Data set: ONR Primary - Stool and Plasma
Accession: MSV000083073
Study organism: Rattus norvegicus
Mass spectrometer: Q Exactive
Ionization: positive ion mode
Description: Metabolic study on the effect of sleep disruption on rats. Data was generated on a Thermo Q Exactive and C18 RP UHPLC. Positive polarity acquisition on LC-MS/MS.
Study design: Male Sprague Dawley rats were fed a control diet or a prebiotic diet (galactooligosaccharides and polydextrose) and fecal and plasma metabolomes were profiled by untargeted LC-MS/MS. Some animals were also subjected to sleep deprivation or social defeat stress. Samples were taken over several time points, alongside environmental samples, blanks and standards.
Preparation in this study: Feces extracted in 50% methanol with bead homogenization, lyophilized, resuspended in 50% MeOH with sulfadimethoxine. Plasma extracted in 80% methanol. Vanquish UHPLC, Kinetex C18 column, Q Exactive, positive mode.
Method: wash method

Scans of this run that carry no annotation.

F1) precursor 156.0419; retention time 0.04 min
72.938 33
74.097 19
90.948 12
96.969 2
108.959 3
112.053 3
113.964 46
114.966 3
115.964 3
130.063 14
131.974 29
132.959 2
132.976 2
133.974 2
156.042 100

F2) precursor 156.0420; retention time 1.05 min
55.935 2
56.965 2
72.938 26
74.097 16
90.948 9
108.958 2
112.052 2
113.964 33
114.965 3
115.964 3
126.955 2
130.063 12
131.974 24
132.958 2
156.042 100

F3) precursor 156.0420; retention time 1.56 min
72.938 28
73.938 3
74.097 18
90.948 11
99.973 2
108.958 4
113.964 38
115.964 2
130.063 12
131.974 21
132.976 2
156.042 100

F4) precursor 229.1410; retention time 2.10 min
59.092 5
61.000 4
167.864 5
182.122 6
229.141 100

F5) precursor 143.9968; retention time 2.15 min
56.966 8
62.930 8
63.943 3
79.018 23
79.022 10
81.001 4
84.960 74
86.044 3
88.024 33
93.037 5
95.016 18
97.008 9
97.029 3
102.037 4
102.971 21
103.956 4
120.024 6
120.965 4
120.981 8
121.966 40
122.019 100
134.013 5

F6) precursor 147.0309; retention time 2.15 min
57.974 2
64.928 5
83.074 3
91.055 3
97.008 7
105.954 4
119.085 3
122.020 6
123.965 32
124.015 100
130.029 10
142.026 18
147.031 6

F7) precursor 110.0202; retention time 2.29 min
67.055 3
72.938 5
77.999 4
86.007 3
87.004 100
88.005 6
90.948 4
96.010 19
97.010 5

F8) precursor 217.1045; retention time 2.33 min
50.174 5
53.811 6
55.169 5
80.948 12
86.247 6
95.239 6
164.522 7
217.104 100

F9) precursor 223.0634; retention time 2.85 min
52.192 29
54.316 33
61.517 27
69.536 34
71.073 31
74.871 29
91.371 29
154.061 41
223.064 100

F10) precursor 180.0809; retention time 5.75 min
56.918 4
103.904 4
105.031 4
116.972 24
138.103 16
139.987 12
155.975 10
163.086 5
180.081 100

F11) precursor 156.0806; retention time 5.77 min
58.066 10
70.066 3
72.026 4
95.048 4
97.077 3
110.097 3
113.071 6
114.092 4
156.081 100

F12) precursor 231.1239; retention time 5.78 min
50.076 4
85.924 4
107.061 11
124.087 5
136.021 5
148.087 45
149.071 18
150.065 7
172.087 17
189.113 60
190.097 9
213.113 7
219.272 6
231.123 100

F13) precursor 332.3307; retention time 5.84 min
50.986 5
58.066 18
69.901 6
91.055 46
135.900 6
169.117 7
209.263 7
217.788 7
224.064 7
240.248 7
240.268 36
277.804 6
314.083 7
332.331 100

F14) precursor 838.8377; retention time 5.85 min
86.006 5
90.977 48
119.919 6
140.953 6
158.964 46
168.079 6
226.951 100
362.927 13
430.913 13

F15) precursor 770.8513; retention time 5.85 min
51.901 3
64.984 4
71.045 3
90.977 47
120.909 4
125.907 5
158.964 59
161.077 5
196.090 4
226.951 100
294.939 7
362.926 18
421.311 5
425.235 5
541.560 5
732.646 6

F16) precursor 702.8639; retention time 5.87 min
62.064 3
90.977 47
158.964 67
185.927 4
206.815 3
226.951 100
362.927 11

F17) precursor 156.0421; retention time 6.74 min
72.938 69
73.938 5
74.097 15
74.938 3
90.948 29
108.959 5
113.964 100
114.966 4
115.964 9
130.063 11
131.974 61
132.976 5
133.975 3
156.042 100

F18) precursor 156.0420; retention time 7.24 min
57.057 2
72.938 27
74.097 15
90.948 13
108.959 4
113.964 40
114.965 3
115.964 3
130.063 11
131.974 26
156.042 100

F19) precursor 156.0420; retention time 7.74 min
54.026 2
72.938 34
74.097 16
90.948 13
105.903 2
108.958 5
113.964 41
114.966 3
115.964 4
130.063 12
131.974 24
132.976 2
156.042 100

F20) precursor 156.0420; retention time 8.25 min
72.938 27
73.020 2
74.097 17
90.948 13
113.964 34
115.964 4
118.049 2
130.063 14
131.974 24
156.042 100

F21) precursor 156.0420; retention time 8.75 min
62.928 2
72.938 24
74.097 14
90.948 8
108.958 4
113.964 31
114.966 2
130.063 10
131.974 16
132.958 2
133.975 3
156.042 100

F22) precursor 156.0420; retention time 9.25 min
72.938 25
74.097 19
90.948 10
108.959 4
113.964 37
115.964 7
130.063 11
131.974 24
133.959 2
156.042 100

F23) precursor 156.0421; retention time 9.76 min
54.001 2
72.938 37
74.097 17
90.948 12
108.959 4
113.964 45
114.966 3
115.963 3
130.063 12
131.974 32
132.959 3
156.042 100

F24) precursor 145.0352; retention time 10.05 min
62.930 2
84.960 11
97.008 7
102.971 3
121.966 11
122.019 100
145.035 4

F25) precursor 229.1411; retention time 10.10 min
57.071 5
62.015 5
229.141 100

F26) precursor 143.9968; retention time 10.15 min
56.965 7
61.011 8
62.930 4
77.006 5
79.018 31
79.022 11
84.960 80
88.024 42
91.097 4
93.037 7
95.016 19
97.008 9
97.029 5
100.113 5
102.970 18
120.024 9
120.965 6
120.981 11
121.966 33
122.019 100
134.012 7

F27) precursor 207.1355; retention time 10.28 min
65.934 6
84.960 15
115.964 31
133.975 13
143.997 7
149.060 8
165.113 10
207.136 100

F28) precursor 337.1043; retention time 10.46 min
195.040 6
299.060 8
337.106 100

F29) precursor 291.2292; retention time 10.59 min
64.595 5
71.334 6
104.325 6
291.229 100

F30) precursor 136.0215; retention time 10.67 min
83.969 2
91.055 3
107.086 5
111.969 3
128.951 2
136.022 100

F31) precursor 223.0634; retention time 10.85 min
56.360 52
56.439 44
98.185 52
101.332 55
111.282 54
223.062 100

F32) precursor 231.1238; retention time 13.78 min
64.063 4
74.951 5
82.066 5
107.060 10
148.087 36
149.071 13
172.087 16
182.208 4
189.113 48
190.096 11
231.122 100

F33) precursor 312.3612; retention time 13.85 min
60.082 6
108.886 5
244.775 5
271.167 7
312.361 100

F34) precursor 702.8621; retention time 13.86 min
65.037 3
70.946 3
90.977 56
106.974 3
123.943 4
158.964 60
226.951 100
246.865 4
294.938 5
362.926 13
521.131 4
541.948 4

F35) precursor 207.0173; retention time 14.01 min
59.061 2
80.948 2
107.061 3
115.964 100
116.973 5
124.087 3
133.975 47
148.087 5
156.991 7
165.113 7
165.991 7
184.001 16

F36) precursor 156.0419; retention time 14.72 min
72.938 60
73.938 4
74.097 14
90.948 31
108.959 5
113.964 100
114.966 6
115.964 11
130.063 8
131.974 58
132.976 5
133.974 4
156.042 85

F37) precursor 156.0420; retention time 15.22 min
56.965 2
72.938 28
74.097 19
85.888 2
90.948 12
96.969 2
108.958 3
112.052 2
113.964 37
114.965 2
115.964 5
130.063 11
131.974 23
132.976 4
156.042 100

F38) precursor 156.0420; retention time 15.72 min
72.938 29
74.097 22
90.948 12
108.958 4
113.964 39
114.966 2
115.964 6
130.063 12
131.974 25
156.042 100
